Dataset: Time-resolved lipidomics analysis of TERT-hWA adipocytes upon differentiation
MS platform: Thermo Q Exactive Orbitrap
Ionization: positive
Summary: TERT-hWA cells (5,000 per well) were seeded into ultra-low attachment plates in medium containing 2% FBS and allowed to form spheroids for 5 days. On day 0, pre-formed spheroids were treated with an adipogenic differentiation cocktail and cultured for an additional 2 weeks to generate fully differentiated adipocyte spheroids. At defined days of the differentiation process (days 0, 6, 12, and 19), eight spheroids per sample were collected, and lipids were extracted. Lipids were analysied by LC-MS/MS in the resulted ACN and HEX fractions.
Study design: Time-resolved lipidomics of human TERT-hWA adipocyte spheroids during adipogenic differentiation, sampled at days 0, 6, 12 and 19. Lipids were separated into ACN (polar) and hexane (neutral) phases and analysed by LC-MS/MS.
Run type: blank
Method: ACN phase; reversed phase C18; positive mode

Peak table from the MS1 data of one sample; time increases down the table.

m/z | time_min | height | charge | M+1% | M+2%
391.311 | 30.68 | 4.9e4 | - | - | -
688.522 | 30.68 | 4.8e4 | - | - | -
251.164 | 30.72 | 1.1e5 | - | - | -
327.179 | 30.72 | 1.1e5 | - | - | -
335.175 | 30.72 | 1.0e5 | - | - | -
326.254 | 30.72 | 6.4e4 | - | - | -
330.264 | 30.72 | 5.4e4 | - | - | -
253.142 | 30.77 | 1.4e5 | - | - | -
498.401 | 30.77 | 7.9e4 | - | - | -
307.152 | 30.77 | 5.6e4 | - | - | -
372.066 | 30.77 | 5.5e4 | - | - | -
560.522 | 30.77 | 5.2e4 | - | - | -
297.206 | 30.77 | 5.1e4 | - | - | -
470.813 | 30.81 | 6.7e4 | - | - | -
387.136 | 30.81 | 6.0e4 | - | - | -
272.223 | 30.81 | 5.9e4 | - | - | -
410.940 | 30.81 | 5.7e4 | - | - | -
456.230 | 30.86 | 6.3e4 | - | - | -
310.200 | 30.86 | 5.6e4 | - | - | -
585.477 | 30.86 | 5.5e4 | - | - | -
363.311 | 30.86 | 4.7e4 | - | - | -
303.985 | 30.90 | 7.3e4 | - | - | -
462.147 | 30.90 | 6.9e4 | - | - | -
468.873 | 30.90 | 6.5e4 | - | - | -
353.230 | 30.90 | 4.8e4 | - | - | -
688.201 | 30.90 | 4.5e4 | - | - | -
339.142 | 30.99 | 1.3e5 | - | - | -
261.243 | 30.99 | 1.3e5 | - | - | -
328.248 | 30.99 | 4.9e4 | - | - | -
280.176 | 30.99 | 4.8e4 | - | - | -
628.500 | 31.03 | 1.1e5 | - | - | -
297.169 | 31.03 | 1.0e5 | - | - | -
536.804 | 31.03 | 6.7e4 | - | - | -
774.274 | 31.03 | 5.8e4 | - | - | -
273.139 | 31.03 | 5.6e4 | - | - | -
290.277 | 31.03 | 5.3e4 | - | - | -
388.860 | 31.03 | 5.0e4 | - | - | -
332.999 | 31.08 | 1.1e5 | - | - | -
268.199 | 31.08 | 5.7e4 | - | - | -
300.114 | 31.12 | 6.4e4 | - | - | -
309.284 | 31.12 | 6.0e4 | - | - | -
560.424 | 31.12 | 4.5e4 | - | - | -
276.262 | 31.17 | 6.1e4 | - | - | -
292.176 | 31.17 | 5.5e4 | - | - | -
493.895 | 31.17 | 5.1e4 | - | - | -
300.181 | 31.21 | 6.9e4 | - | - | -
334.295 | 31.21 | 5.6e4 | - | - | -
563.822 | 31.21 | 5.4e4 | - | - | -
330.264 | 31.21 | 4.8e4 | - | - | -
302.197 | 31.25 | 1.1e5 | - | - | -
327.382 | 31.25 | 6.2e4 | - | - | -
369.298 | 31.25 | 5.6e4 | - | - | -
374.063 | 31.25 | 5.2e4 | - | - | -
478.179 | 31.30 | 9.0e4 | - | - | -
585.450 | 31.30 | 7.2e4 | - | - | -
316.212 | 31.30 | 5.6e4 | - | - | -
353.230 | 31.30 | 5.3e4 | - | - | -
497.398 | 31.34 | 8.9e4 | - | - | -
495.835 | 31.34 | 6.6e4 | - | - | -
281.136 | 31.39 | 9.8e4 | - | - | -
323.182 | 31.39 | 6.2e4 | - | - | -
309.168 | 31.43 | 1.0e5 | - | - | -
546.915 | 31.43 | 4.4e4 | - | - | -
286.908 | 31.47 | 1.2e5 | - | - | -
385.236 | 31.47 | 1.0e5 | - | - | -
480.159 | 31.47 | 7.8e4 | - | - | -
353.194 | 31.47 | 6.0e4 | - | - | -
439.872 | 31.47 | 5.7e4 | - | - | -
304.213 | 31.47 | 4.9e4 | - | - | -
343.173 | 31.52 | 9.9e4 | - | - | -
337.235 | 31.52 | 9.4e4 | - | - | -
378.322 | 31.52 | 6.2e4 | - | - | -
273.139 | 31.52 | 5.4e4 | - | - | -
332.897 | 31.52 | 5.2e4 | - | - | -
352.248 | 31.56 | 1.2e5 | - | - | -
554.177 | 31.56 | 1.2e5 | - | - | -
513.420 | 31.56 | 9.3e4 | - | - | -
383.169 | 31.56 | 9.3e4 | - | - | -
265.142 | 31.56 | 9.1e4 | - | - | -
420.260 | 31.56 | 6.3e4 | - | - | -
310.200 | 31.56 | 6.3e4 | - | - | -
426.219 | 31.56 | 6.0e4 | - | - | -
624.932 | 31.56 | 5.5e4 | - | - | -
346.032 | 31.56 | 5.1e4 | - | - | -
293.173 | 31.61 | 1.3e5 | - | - | -
344.228 | 31.61 | 1.2e5 | - | - | -
268.212 | 31.61 | 1.1e5 | - | - | -
750.795 | 31.61 | 9.7e4 | - | - | -
317.136 | 31.61 | 9.0e4 | - | - | -
563.823 | 31.61 | 5.4e4 | - | - | -
257.211 | 31.61 | 4.8e4 | - | - | -
420.969 | 31.65 | 1.1e5 | - | - | -
352.983 | 31.65 | 1.1e5 | - | - | -
291.157 | 31.65 | 6.7e4 | - | - | -
352.234 | 31.65 | 6.4e4 | - | - | -
305.172 | 31.65 | 5.8e4 | - | - | -
568.325 | 31.65 | 5.2e4 | - | - | -
602.851 | 31.69 | 1.0e5 | - | - | -
305.246 | 31.69 | 6.6e4 | - | - | -
272.259 | 31.69 | 6.0e4 | - | - | -
